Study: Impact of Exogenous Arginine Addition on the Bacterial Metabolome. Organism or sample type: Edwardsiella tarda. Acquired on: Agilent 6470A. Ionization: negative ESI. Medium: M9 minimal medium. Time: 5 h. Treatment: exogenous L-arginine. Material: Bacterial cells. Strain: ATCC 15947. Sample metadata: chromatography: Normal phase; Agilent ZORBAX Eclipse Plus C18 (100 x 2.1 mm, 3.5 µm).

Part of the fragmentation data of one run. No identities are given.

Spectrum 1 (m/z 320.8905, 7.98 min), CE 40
mz: [300.991,254.986,252.991,216.988,116.927,110.909,68.913]
intensity: [0.25,0.16,0.20,0.17,1.00,0.11,0.14]

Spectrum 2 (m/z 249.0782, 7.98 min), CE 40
mz: [112.984,80.964,79.956]
intensity: [0.31,0.03,1.00]

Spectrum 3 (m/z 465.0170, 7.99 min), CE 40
mz: [397.141,376.986,297.244,296.267,269.212,268.237,267.233,225.185,224.836,224.815,213.071,196.038,192.929,126.984,90.932,78.958,59.013]
intensity: [0.48,0.13,0.19,0.36,0.33,0.20,1.00,0.29,0.22,0.13,0.10,0.15,0.18,0.10,0.21,0.41,0.24]

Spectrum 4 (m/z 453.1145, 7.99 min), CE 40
mz: [317.141,316.947,285.242,249.153,249.126,248.960,227.032,225.212,225.186,180.972,152.995,112.984,79.956,78.958]
intensity: [0.07,0.03,0.03,0.27,0.02,0.34,0.03,0.03,0.87,0.17,0.18,1.00,0.03,0.08]

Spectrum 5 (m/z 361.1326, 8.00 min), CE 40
mz: [361.132,340.984,320.995,302.856,300.992,277.038,224.831,199.917,157.011,112.984,80.941,50.074]
intensity: [1.00,0.14,0.10,0.06,0.16,0.13,0.12,0.07,0.11,0.06,0.07,0.06]

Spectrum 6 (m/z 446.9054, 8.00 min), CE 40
mz: [379.190,379.111,310.931,249.153,242.943,216.095,174.955,152.995,146.960,118.965,116.120,78.958]
intensity: [0.06,0.08,0.07,0.06,0.45,0.03,1.00,0.14,0.50,0.05,0.03,0.08]

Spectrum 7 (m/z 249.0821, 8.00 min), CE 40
mz: [112.984,80.964,79.956]
intensity: [0.22,0.03,1.00]

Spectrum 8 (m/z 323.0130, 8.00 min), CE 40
mz: [302.984,282.981,254.986,220.016,219.990,216.988,198.999,178.991]
intensity: [0.42,0.52,0.33,1.00,0.72,0.30,0.53,0.28]

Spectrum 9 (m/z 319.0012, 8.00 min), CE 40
mz: [298.994,278.987,252.154,251.148,250.156,249.152,218.874,218.847,214.992,136.894,116.994,114.988,112.984,81.952,79.956]
intensity: [0.20,0.26,0.08,1.00,0.41,0.13,0.29,0.32,0.09,0.09,0.06,0.15,0.33,0.33,0.21]

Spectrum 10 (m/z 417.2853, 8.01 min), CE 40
mz: [397.005,290.986,288.989,218.787,218.760]
intensity: [0.24,0.29,0.32,0.90,1.00]

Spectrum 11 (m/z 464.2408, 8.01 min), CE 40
mz: [444.249,296.270,267.233,267.201,260.904,225.186,95.015,79.954,78.958]
intensity: [0.06,0.27,1.00,0.12,0.06,0.47,0.05,0.06,0.18]

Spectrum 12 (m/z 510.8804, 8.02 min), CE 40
mz: [313.278,306.919,261.240,249.153,238.931,219.092,219.066,191.060,170.944,132.959,112.985,102.956,88.928,78.958,68.878]
intensity: [0.23,0.21,0.14,0.21,0.40,0.35,0.93,0.15,0.17,0.16,0.25,1.00,0.15,0.21,0.14]

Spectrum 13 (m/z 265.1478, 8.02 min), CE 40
mz: [265.149,244.985,219.245,216.988,178.992,176.061,172.115,115.919,112.984,96.959,79.956]
intensity: [1.00,0.13,0.26,0.15,0.08,0.03,0.03,0.05,0.12,0.86,0.04]

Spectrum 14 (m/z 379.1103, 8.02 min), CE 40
mz: [379.111,358.997,338.987,318.983,249.153,242.943,174.955,160.976,152.995,146.960,118.965,96.969,79.956,78.958]
intensity: [0.09,0.02,0.03,0.02,0.17,0.22,1.00,0.02,0.54,0.50,0.05,0.03,0.08,0.22]

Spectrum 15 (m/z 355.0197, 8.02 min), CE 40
mz: [334.992,314.986,231.007,224.824,190.992,187.097,185.006,125.097]
intensity: [0.62,0.93,0.48,0.54,0.77,0.47,0.43,1.00]

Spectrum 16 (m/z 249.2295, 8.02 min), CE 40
mz: [112.984,80.964,79.956]
intensity: [0.19,0.04,1.00]

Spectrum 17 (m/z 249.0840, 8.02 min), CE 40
mz: [112.984,80.964,79.956]
intensity: [0.18,0.03,1.00]

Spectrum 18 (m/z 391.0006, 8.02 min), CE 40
mz: [370.992,361.287,350.990,266.987,218.976,91.124,88.122,50.985]
intensity: [0.19,0.10,0.21,0.21,1.00,0.11,0.11,0.11]

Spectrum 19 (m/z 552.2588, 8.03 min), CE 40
mz: [379.191,225.186,218.879,218.852,152.995,137.127,129.018,78.958]
intensity: [0.23,0.20,0.35,0.60,1.00,0.11,0.19,0.90]

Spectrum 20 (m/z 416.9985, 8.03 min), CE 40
mz: [399.956,228.989,157.117,64.009,53.918]
intensity: [0.76,1.00,0.61,0.86,0.66]

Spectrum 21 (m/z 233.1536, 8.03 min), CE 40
mz: [233.154,212.998,204.988,193.114,174.007,172.096,166.991,164.926,164.794,136.931,116.995,81.947,63.961]
intensity: [1.00,0.09,0.09,0.09,0.07,0.07,0.17,0.35,0.07,0.12,0.07,0.07,0.14]

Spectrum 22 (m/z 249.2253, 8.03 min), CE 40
mz: [218.865,112.984,80.964,79.956]
intensity: [0.02,0.20,0.04,1.00]

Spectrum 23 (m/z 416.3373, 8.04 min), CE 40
mz: [312.113,219.715,219.688,216.241,214.372,102.231,78.958,78.145,72.564]
intensity: [0.27,0.83,1.00,0.25,0.24,0.24,0.33,0.30,0.29]

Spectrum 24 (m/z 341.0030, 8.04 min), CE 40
mz: [320.998,300.990,288.008,286.798,280.985,254.988,252.989,236.994,225.776,220.898,216.988,122.060,78.958]
intensity: [0.33,0.48,0.30,0.27,0.36,0.27,0.50,0.42,0.27,1.00,0.76,0.24,0.25]

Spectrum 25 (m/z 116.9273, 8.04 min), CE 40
mz: [116.928,100.925,99.925]
intensity: [1.00,0.03,0.18]

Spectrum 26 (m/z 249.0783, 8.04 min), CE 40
mz: [249.075,112.984,80.964,79.956]
intensity: [0.02,0.22,0.04,1.00]

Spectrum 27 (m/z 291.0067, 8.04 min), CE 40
mz: [270.979,250.993,240.988,230.986,222.897,207.005,204.989,194.986,194.079,186.998,166.992,112.984]
intensity: [0.57,0.94,0.35,0.51,0.34,0.72,0.44,0.42,0.33,1.00,0.92,0.76]

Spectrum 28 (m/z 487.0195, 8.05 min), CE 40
mz: [452.668,219.196,215.822,129.946]
intensity: [0.15,1.00,0.13,0.14]

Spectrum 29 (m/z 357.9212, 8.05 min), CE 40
mz: [245.249,226.539,221.291,221.268,219.488,84.656,81.201,78.879,71.602,66.106,58.554]
intensity: [0.29,0.30,0.74,1.00,0.50,0.30,0.27,0.29,0.27,0.31,0.30]

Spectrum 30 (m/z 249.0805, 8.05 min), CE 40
mz: [112.984,80.964,79.956]
intensity: [0.25,0.04,1.00]

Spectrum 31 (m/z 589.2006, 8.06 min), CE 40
mz: [453.228,384.935,376.395,317.140,316.948,291.994,249.153,248.960,225.186,180.972,152.995,112.984,79.956,78.958,59.013,57.980]
intensity: [0.13,0.03,0.03,0.06,0.27,0.02,0.17,0.55,0.15,0.17,0.05,1.00,0.03,0.04,0.02,0.02]

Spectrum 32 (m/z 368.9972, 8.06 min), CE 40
mz: [368.992,348.992,328.984,264.990,216.988,201.176,200.173,199.170,174.956,167.010,164.927,146.961,136.931,78.958]
intensity: [0.24,0.16,0.15,0.09,0.15,0.19,1.00,0.43,0.21,0.14,0.27,0.12,0.13,0.12]

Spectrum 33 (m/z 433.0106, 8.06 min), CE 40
mz: [413.002,392.989,372.992,285.790,224.839,224.816]
intensity: [0.77,0.72,0.81,0.70,1.00,0.87]

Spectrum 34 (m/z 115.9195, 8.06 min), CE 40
mz: [115.920,100.925,99.925]
intensity: [1.00,0.01,0.33]

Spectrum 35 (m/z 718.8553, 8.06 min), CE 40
mz: [575.452,471.969,378.921,310.933,242.944,174.955,146.960]
intensity: [0.11,0.11,0.24,0.19,0.30,1.00,0.32]

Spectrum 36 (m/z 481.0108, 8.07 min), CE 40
mz: [283.229,253.217,232.007,218.939,203.933,126.989,95.010,78.958]
intensity: [0.18,0.50,0.12,1.00,0.13,0.10,0.11,0.22]

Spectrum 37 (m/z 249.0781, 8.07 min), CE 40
mz: [218.263,112.984,80.964,79.956]
intensity: [0.04,0.38,0.04,1.00]

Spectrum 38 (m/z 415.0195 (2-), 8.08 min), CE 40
mz: [692.177,506.055,397.100,374.987,353.039,219.313,127.527,106.095,78.958,73.853]
intensity: [0.14,0.13,0.29,0.13,0.32,1.00,0.13,0.11,0.12,0.13]

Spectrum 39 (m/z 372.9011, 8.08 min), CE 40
mz: [317.302,304.913,248.995,228.989,188.975,174.956,146.960,83.962,80.051]
intensity: [0.36,0.69,0.72,0.70,0.31,1.00,0.70,0.30,0.27]

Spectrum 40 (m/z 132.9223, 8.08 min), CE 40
mz: [132.922,117.917,116.919,115.920,100.932]
intensity: [0.10,0.06,0.08,1.00,0.06]

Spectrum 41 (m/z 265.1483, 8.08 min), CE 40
mz: [265.148,96.959]
intensity: [1.00,0.83]

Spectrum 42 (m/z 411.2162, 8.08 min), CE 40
mz: [390.992,350.992,276.748,274.885,243.196,226.995,214.189,213.186,206.897,185.021,138.909,78.958,59.013]
intensity: [0.11,0.20,0.13,0.34,0.49,0.13,1.00,0.54,0.56,0.12,0.22,0.22,0.38]

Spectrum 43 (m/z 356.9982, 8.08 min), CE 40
mz: [336.993,316.984,288.988,266.986,260.213,240.991,218.824,218.798,116.995]
intensity: [0.18,0.25,0.19,0.23,0.16,0.22,0.42,1.00,0.20]

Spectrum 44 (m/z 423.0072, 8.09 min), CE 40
mz: [402.996,278.986,255.231,254.222,226.188,225.185,214.048,196.037,152.995,140.011,78.958,57.945]
intensity: [0.03,0.02,0.07,0.05,0.15,1.00,0.03,0.08,0.16,0.03,0.22,0.02]

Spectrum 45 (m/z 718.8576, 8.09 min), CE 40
mz: [568.122,378.920,310.932,242.943,221.094,219.193,219.165,174.955,146.960,126.992,97.086]
intensity: [0.12,0.27,0.19,0.23,0.10,0.52,0.35,1.00,0.30,0.10,0.09]

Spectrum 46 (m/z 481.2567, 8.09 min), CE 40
mz: [481.262,461.769,284.232,253.216,224.825,152.995,78.958]
intensity: [0.83,0.22,0.30,1.00,0.47,0.35,0.25]

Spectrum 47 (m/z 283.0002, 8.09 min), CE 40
mz: [283.004,262.993,242.987,216.989,194.987,77.874]
intensity: [1.00,0.30,0.48,0.53,0.40,0.25]

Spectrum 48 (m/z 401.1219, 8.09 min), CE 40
mz: [381.001,340.981,333.136,290.986,265.148,264.987,228.990,220.945,220.918,210.777,113.925,112.985,96.959]
intensity: [0.10,0.07,0.16,0.07,1.00,0.06,0.06,0.15,0.18,0.06,0.06,0.16,0.46]

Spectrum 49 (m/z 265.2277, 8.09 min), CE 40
mz: [96.959]
intensity: [1.00]

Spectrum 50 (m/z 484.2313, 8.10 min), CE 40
mz: [484.232,265.925,98.900,96.968,78.958]
intensity: [0.36,0.06,0.07,0.06,1.00]

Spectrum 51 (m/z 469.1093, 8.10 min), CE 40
mz: [448.991,399.465,333.136,313.019,265.148,248.960,230.139,112.984,100.028,96.959,78.958,60.906]
intensity: [0.08,0.07,0.19,0.07,1.00,0.10,0.07,0.18,0.07,0.35,0.11,0.06]

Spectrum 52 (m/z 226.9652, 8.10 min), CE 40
mz: [206.987,186.999,183.106,178.992,164.116,162.997,159.978,159.007,158.978,142.991,131.985,130.982,114.988,107.942,102.987,92.995,86.993,80.112,70.998]
intensity: [0.05,0.05,0.04,0.05,0.03,0.09,0.05,0.04,1.00,0.11,0.04,0.88,0.18,0.03,0.13,0.04,0.10,0.03,0.07]

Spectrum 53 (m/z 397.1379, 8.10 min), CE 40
mz: [397.139,381.108,290.983,229.042,217.815,217.790,192.928,176.186,167.087,146.923,115.919,90.932,78.958]
intensity: [1.00,0.10,0.02,0.02,0.19,0.03,0.09,0.02,0.27,0.07,0.03,0.09,0.03]

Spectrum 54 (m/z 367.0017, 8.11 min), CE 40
mz: [326.987,306.984,299.153,218.021,199.170,199.148,167.010,110.984,78.958]
intensity: [0.04,0.03,0.03,0.23,1.00,0.04,0.07,0.08,0.09]

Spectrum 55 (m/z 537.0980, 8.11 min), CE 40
mz: [520.272,452.130,436.988,423.862,372.994,333.136,310.868,309.278,265.148,227.201,219.753,152.995,112.984,96.969,96.959,78.958,77.947,68.026]
intensity: [0.07,0.04,0.04,0.04,0.05,0.21,0.04,0.04,0.64,1.00,0.26,0.86,0.07,0.04,0.26,0.24,0.03,0.04]

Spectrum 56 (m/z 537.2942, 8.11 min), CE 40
mz: [537.294,520.272,333.136,271.821,265.148,228.204,228.070,227.228,227.201,227.176,219.239,152.995,112.984,96.969,96.959,78.958]
intensity: [0.65,0.05,0.24,0.03,0.56,0.03,0.02,0.04,1.00,0.03,0.20,0.79,0.08,0.03,0.23,0.29]

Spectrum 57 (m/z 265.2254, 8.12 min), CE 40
mz: [96.959]
intensity: [1.00]

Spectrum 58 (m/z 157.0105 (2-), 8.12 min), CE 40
mz: [306.942,220.896,157.011,116.994,103.539,98.116,89.023,68.749,50.132]
intensity: [0.04,0.18,0.08,0.03,0.03,0.03,1.00,0.04,0.03]

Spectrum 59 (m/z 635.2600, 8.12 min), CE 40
mz: [635.262,471.353,407.221,253.216,226.965,219.801,171.005,152.995,105.080,86.081,78.958,52.982]
intensity: [0.35,0.04,0.16,0.06,0.05,0.25,0.42,0.62,0.04,0.04,1.00,0.03]

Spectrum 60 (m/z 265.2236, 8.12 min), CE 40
mz: [96.959]
intensity: [1.00]

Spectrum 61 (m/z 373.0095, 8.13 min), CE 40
mz: [352.986,312.992,304.912,266.988,264.991,257.309,248.996,240.989,228.988,218.815,218.789,205.994,174.956,156.143,146.960,67.992,62.088]
intensity: [0.26,0.17,0.27,0.21,0.15,0.12,0.23,0.12,0.23,1.00,0.16,0.13,0.33,0.14,0.17,0.12,0.11]

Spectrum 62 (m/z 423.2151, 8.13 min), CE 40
mz: [402.998,340.820,293.171,266.985,255.233,249.820,227.201,226.191,225.186,220.962,220.941,220.919,218.796,218.761,152.995,78.958]
intensity: [0.10,0.07,0.08,0.08,0.23,0.08,0.38,0.46,0.12,0.08,0.22,0.17,0.32,0.08,1.00,0.59]

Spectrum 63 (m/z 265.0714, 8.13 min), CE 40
mz: [96.959]
intensity: [1.00]
